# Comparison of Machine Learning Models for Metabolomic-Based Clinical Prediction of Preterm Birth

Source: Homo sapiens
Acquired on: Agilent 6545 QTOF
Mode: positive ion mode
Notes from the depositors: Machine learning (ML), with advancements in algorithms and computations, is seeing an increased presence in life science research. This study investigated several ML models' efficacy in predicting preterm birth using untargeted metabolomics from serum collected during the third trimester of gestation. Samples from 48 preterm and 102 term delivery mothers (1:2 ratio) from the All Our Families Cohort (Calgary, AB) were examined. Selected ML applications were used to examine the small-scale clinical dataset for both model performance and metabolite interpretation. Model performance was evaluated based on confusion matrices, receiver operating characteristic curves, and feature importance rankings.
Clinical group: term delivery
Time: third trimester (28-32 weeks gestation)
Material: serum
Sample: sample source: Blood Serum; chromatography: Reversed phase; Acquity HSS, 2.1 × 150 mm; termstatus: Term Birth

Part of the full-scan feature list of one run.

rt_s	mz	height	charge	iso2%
86	192.980	2.0e3	-	-
87	199.058	1.5e3	-	-
87	94.018	5.6e2	-	-
87	238.013	9.1e2	-	-
87	94.504	1.8e3	-	-
88	158.964	3.6e3	-	-
88	188.000	1.1e3	-	-
88	107.523	5.1e2	-	-
88	120.014	4.8e2	-	-
89	133.535	7.9e2	-	-
89	117.054	2.2e3	-	-
89	209.060	1.2e3	-	-
89	219.018	9.4e2	-	-
89	311.065	8.6e2	-	-
89	226.068	6.7e2	-	-
89	146.973	4.7e2	-	-
89	211.069	1.6e3	-	-
89	246.104	9.7e2	-	-
89	104.039	6.0e2	-	-
90	153.064	2.8e3	-	-
90	112.530	1.6e3	-	-
90	269.087	1.6e3	-	-
90	215.089	1.7e3	-	-
91	249.028	9.6e2	-	-
91	224.128	9.1e2	-	-
91	154.123	6.8e2	-	-
91	77.513	4.8e2	-	-
91	276.144	3.7e3	-	-
91	215.053	3.2e3	-	-
91	228.084	1.3e3	-	-
91	243.084	6.9e2	-	-
91	162.998	6.7e2	-	-
91	176.029	8.2e2	-	-
91	327.190	8.1e2	-	-
92	186.149	1.2e3	-	-
92	229.067	1.6e3	-	-
92	196.096	6.5e2	-	-
93	316.136	2.5e3	-	-
93	307.043	7.4e2	-	-
93	250.104	6.5e2	-	-
93	280.092	2.3e3	-	-
94	354.143	8.1e2	-	-
94	191.023	5.1e2	-	-
94	154.084	2.2e3	-	-
94	393.190	1.0e3	-	-
94	175.119	5.0e2	-	-
95	155.082	2.5e3	-	-
95	365.141	8.3e2	-	-
95	285.178	8.0e2	-	-
95	217.154	7.6e2	-	-
95	308.101	5.7e2	-	-
95	432.237	4.8e2	-	-
95	232.027	6.0e2	-	-
95	262.096	2.7e3	1	-
95	163.048	6.6e2	-	-
95	312.120	5.4e2	-	-
96	128.071	1.5e3	-	-
96	109.076	6.3e2	-	-
97	190.108	1.1e3	-	-
98	98.060	2.0e3	-	-
98	260.112	6.7e2	-	-
98	182.080	1.8e3	-	-
99	138.052	2.2e3	-	-
99	81.010	4.9e2	-	-
99	242.100	7.0e2	-	-
99	141.052	4.9e2	-	-
100	124.076	5.4e2	-	-
100	114.025	5.6e2	-	-
100	251.136	2.2e3	-	-
101	327.095	1.1e3	-	-
101	251.020	7.3e2	-	-
101	118.028	6.3e2	-	-
101	164.107	5.4e2	-	-
101	174.052	5.2e2	-	-
101	186.056	4.8e2	-	-
101	198.989	4.8e2	-	-
102	152.070	1.9e3	-	-
102	191.972	6.6e2	-	-
102	241.067	4.9e2	-	-
102	204.123	1.3e3	-	-
102	246.206	1.2e3	-	-
102	150.052	2.9e3	-	-
103	129.066	5.5e2	-	-
103	247.105	1.3e3	-	-
103	88.075	1.2e3	-	-
103	102.001	7.7e2	-	-
103	85.498	6.3e2	-	-
104	225.123	1.1e3	-	-
104	87.020	5.4e2	-	-
104	165.063	9.9e2	-	-
104	146.118	7.8e2	-	-
104	77.513	6.0e2	-	-
105	96.044	5.4e2	-	-
105	141.958	3.1e3	-	-
105	189.012	2.8e3	-	-
106	289.089	3.4e3	1	-
106	175.059	2.1e3	-	-
106	284.110	1.0e3	-	-
106	323.064	5.8e2	-	-
106	253.068	5.6e2	-	-
106	277.125	4.9e2	-	-
106	113.030	4.9e2	-	-
106	198.149	2.4e3	-	-
106	162.036	1.3e3	-	-
106	237.035	1.3e3	-	-
106	166.048	7.2e2	-	-
107	133.052	1.4e3	-	-
107	115.075	9.4e2	-	-
107	112.991	8.5e2	-	-
107	143.001	7.3e2	-	-
107	275.046	6.0e2	-	-
107	166.018	4.9e2	-	-
107	90.028	4.8e2	-	-
108	131.002	2.3e3	-	-
108	132.044	8.3e2	-	-
108	124.991	6.4e2	-	-
108	69.515	6.3e2	-	-
108	219.053	5.7e2	-	-
108	227.052	5.7e2	-	-
108	97.991	5.0e2	-	-
108	314.120	8.1e2	-	-
108	361.077	6.0e2	-	-
108	107.541	4.9e2	-	-
108	97.065	4.7e2	-	-
108	109.023	1.3e3	-	-
108	72.937	8.3e2	-	-
109	169.058	2.7e3	-	-
109	179.079	1.1e3	-	-
109	184.060	6.0e2	-	-
110	193.997	1.1e3	-	-
110	189.052	8.7e2	-	-
110	303.035	5.4e2	-	-
110	293.089	4.9e2	-	-
110	90.948	1.6e3	-	-
110	137.019	7.9e2	-	-
111	151.096	2.3e3	-	-
111	95.026	2.3e3	-	-
111	247.109	4.8e2	-	-
111	168.123	6.4e2	-	-
111	147.052	4.9e2	-	-
112	125.068	1.0e3	-	-
112	303.144	6.7e2	-	-
112	141.049	6.1e2	-	-
112	103.086	1.1e3	-	-
113	66.004	2.5e3	-	-
113	75.010	1.8e3	-	-
113	255.084	1.2e3	-	-
113	259.078	1.4e3	-	-
113	217.098	8.2e2	-	-
114	275.109	1.8e3	-	-
114	157.047	1.1e3	-	-
114	187.058	1.5e3	-	-
115	293.147	3.1e3	-	-
115	124.544	5.9e2	-	-
115	99.034	4.7e2	-	-
115	116.017	1.1e3	-	-
115	210.074	2.3e3	-	-
115	100.076	1.3e3	-	-
116	189.123	6.2e2	-	-
116	149.037	5.8e2	-	-
116	212.128	5.2e2	-	-
116	171.020	2.3e3	-	-
116	184.094	5.2e2	-	-
117	276.131	5.3e2	-	-
117	180.101	4.9e2	-	-
117	232.087	5.1e2	-	-
117	147.003	3.6e3	-	-
117	90.091	1.5e3	-	-
117	291.168	7.8e2	-	-
118	170.051	2.7e3	-	-
118	269.185	2.1e3	-	-
118	141.072	1.3e3	-	-
118	217.038	9.2e2	-	-
118	166.041	7.0e2	-	-
118	119.090	6.4e2	-	-
118	159.077	5.8e2	-	-
118	343.171	5.0e2	-	-
119	139.034	3.3e3	-	-
119	181.058	1.4e3	-	-
119	277.059	1.1e3	-	-
119	359.067	5.5e2	-	-
119	114.025	5.1e2	-	-
119	246.206	1.0e3	-	-
119	113.523	2.4e3	-	-
119	182.079	1.1e3	-	-
119	225.074	4.8e2	-	-
120	204.123	2.2e3	-	-
120	213.092	1.6e3	-	-
120	162.056	5.8e2	-	-
121	183.063	1.1e3	-	-
122	201.073	1.4e3	-	-
122	273.094	1.3e3	-	-
122	261.060	6.2e2	-	-
122	239.078	1.7e3	-	-
122	110.058	4.8e2	-	-
123	253.118	2.0e3	-	-
123	234.133	1.2e3	-	-
123	195.063	6.9e2	-	-
123	185.040	5.7e2	-	-
123	262.128	7.2e2	-	-
123	88.075	1.6e3	-	-
123	321.141	7.6e2	-	-
125	181.133	7.9e2	-	-
125	239.175	7.5e2	-	-
126	144.048	2.4e3	-	-
126	159.065	5.5e2	-	-
126	101.116	6.8e2	-	-
127	170.154	1.5e3	-	-
128	122.097	2.1e3	-	-
128	189.043	1.9e3	-	-
128	118.047	1.1e3	-	-
128	281.090	5.4e2	-	-
128	128.107	5.0e2	-	-
129	127.073	1.2e3	-	-
129	166.047	6.9e2	-	-
129	156.027	6.4e2	-	-
129	88.510	6.0e2	-	-
131	289.125	6.1e2	-	-
131	156.063	4.7e2	-	-
131	242.100	7.1e2	-	-
132	163.034	5.4e2	-	-
132	101.060	1.0e3	-	-
132	227.052	8.6e2	-	-
132	222.113	6.3e2	-	-
133	61.509	5.2e2	-	-
133	247.049	1.6e3	-	-
133	98.518	1.4e3	-	-
133	162.091	9.9e2	-	-
133	142.939	5.1e2	-	-
133	162.022	4.9e2	-	-
133	99.044	1.4e3	-	-
133	240.084	8.6e2	-	-
133	132.053	5.6e2	-	-
134	124.028	2.0e3	-	-
134	155.001	1.2e3	-	-
134	124.076	5.1e2	-	-
134	172.074	4.8e2	-	-
134	186.074	8.1e2	-	-
134	267.134	7.7e2	-	-
135	157.047	1.7e3	-	-
135	139.036	1.8e3	1	-
135	320.095	1.1e3	-	-
135	321.016	5.6e2	-	-
135	158.118	6.0e2	-	-
136	99.003	9.7e2	-	-
136	173.042	6.9e2	-	-
136	98.060	5.4e2	-	-
136	168.065	4.9e2	-	-
137	204.123	1.5e3	-	-
137	228.067	8.7e2	-	-
137	193.045	4.8e2	-	-
138	182.985	6.1e2	-	-
138	113.060	4.7e2	-	-
139	107.951	7.6e2	-	-
139	144.138	6.4e2	-	-
139	247.129	1.8e3	-	-
140	144.071	5.4e2	-	-
140	216.196	7.3e2	-	-
141	155.068	9.2e2	-	-
141	149.020	6.6e2	-	-
141	156.063	1.0e3	-	-
141	237.112	8.7e2	-	-
141	228.969	7.8e2	-	-
141	203.089	5.3e2	-	-
142	164.920	7.3e2	-	-
144	160.097	6.5e2	-	-
144	367.149	4.8e2	-	-
144	164.032	8.2e2	-	-
146	111.091	1.6e3	-	-
146	246.103	3.6e3	-	-
146	234.133	2.0e3	-	-
146	279.100	7.6e2	-	-
147	157.096	2.8e3	-	-
147	229.104	1.0e3	-	-
147	239.139	5.8e2	-	-
148	192.065	9.9e2	-	-
148	217.099	5.2e2	-	-
148	202.144	1.4e3	-	-
148	152.069	1.4e3	-	-
148	136.076	1.2e3	-	-
148	247.105	7.7e2	-	-
148	195.082	3.7e3	-	-
148	201.073	2.0e3	-	-
148	224.089	1.1e3	-	-
149	163.034	2.6e3	-	-
149	215.053	1.2e3	-	-
149	306.150	1.8e3	-	-
149	168.063	1.1e3	-	-
149	164.068	6.4e2	-	-
149	94.065	5.0e2	-	-
149	305.085	6.9e2	-	-
150	211.107	5.1e2	-	-
150	334.173	6.7e2	-	-
150	365.167	6.0e2	-	-
150	227.186	1.6e3	-	-
150	275.109	1.1e3	-	-
151	226.104	1.1e3	-	-
151	224.127	5.5e2	-	-
151	191.079	7.0e2	-	-
152	172.097	2.1e3	-	-
152	243.083	1.5e3	-	-
152	96.053	4.7e2	-	-
153	77.039	1.4e3	-	-
153	250.038	1.1e3	-	-
153	91.054	2.9e3	-	-
153	283.165	2.0e3	-	-
153	225.123	1.3e3	-	-
153	105.069	1.2e3	-	-
153	369.111	5.2e2	-	-
153	258.109	4.7e2	-	-
154	118.065	7.6e2	-	-
154	93.070	1.6e3	-	-
154	296.080	1.1e3	-	-
154	119.072	1.0e3	-	-
154	102.046	1.2e3	-	-
154	148.544	5.1e2	-	-
155	185.079	3.0e3	-	-
155	282.119	1.6e3	-	-
155	280.091	1.4e3	-	-
155	132.052	5.3e2	-	-
155	148.076	5.0e2	-	-
155	167.068	5.6e2	-	-
155	266.011	5.2e2	-	-
155	273.094	7.3e2	-	-
155	211.056	6.2e2	-	-
156	471.230	1.8e3	-	-
156	328.138	1.6e3	-	-
156	279.131	9.5e2	-	-
156	98.060	5.4e2	-	-
157	189.043	3.2e3	-	-
157	92.536	2.0e3	-	-
157	175.107	1.8e3	-	-
157	87.081	1.2e3	-	-
157	193.046	4.8e2	-	-
157	124.064	5.6e2	-	-
157	199.058	3.0e3	-	-
157	118.046	1.9e3	-	-
157	265.154	1.1e3	-	-
157	310.127	7.0e2	-	-
158	113.059	5.4e2	-	-
158	229.068	1.3e3	-	-
159	221.126	1.2e3	-	-
159	222.128	7.4e2	-	-
159	159.065	5.0e2	-	-
160	110.542	7.0e2	-	-
160	224.089	1.5e3	-	-
160	155.068	8.1e2	-	-
160	123.061	2.0e3	-	-
160	187.057	1.1e3	-	-
160	184.028	9.8e2	-	-
161	90.028	1.1e3	-	-
162	173.080	8.9e2	-	-
162	156.089	5.4e2	-	-
162	170.117	4.9e2	-	-
162	106.041	7.1e2	-	-
162	239.078	6.0e2	-	-
162	90.091	3.5e3	-	-
162	158.118	2.0e3	-	-
162	261.059	1.2e3	-	-
162	152.069	5.7e2	-	-
162	131.552	5.1e2	-	-
163	204.123	2.0e3	-	-
163	216.055	5.9e2	-	-
163	285.178	3.1e3	-	-
163	114.092	1.7e3	-	-
163	295.126	5.4e2	-	-
164	125.071	2.7e3	-	-
164	130.966	1.0e3	-	-
165	180.101	7.3e2	-	-
166	139.075	1.3e3	-	-
166	120.531	1.1e3	-	-
166	169.084	9.8e2	-	-
166	78.997	1.4e3	-	-
166	187.094	1.4e3	-	-
166	186.074	1.2e3	-	-
166	190.144	1.2e3	-	-
166	181.083	5.4e2	-	-
167	217.104	1.0e3	-	-
167	146.041	7.5e2	-	-
167	249.126	6.6e2	-	-
168	205.045	3.6e3	-	-
168	326.243	1.1e3	1	-
168	195.063	1.0e3	-	-
168	193.095	6.7e2	-	-
168	291.138	4.7e2	-	-
169	242.100	5.2e2	-	-
169	205.095	1.4e3	-	-
169	269.149	6.0e2	-	-
169	164.069	1.2e3	-	-
170	185.042	1.1e3	-	-
170	184.040	8.8e2	-	-
170	147.052	8.4e2	-	-
170	334.173	2.1e3	1	-
170	224.127	9.9e2	-	-
171	307.162	2.8e3	1	-
171	246.144	5.2e2	-	-
171	185.078	2.6e3	-	-
171	299.159	1.7e3	-	-
171	216.123	1.2e3	-	-
171	240.084	1.2e3	-	-
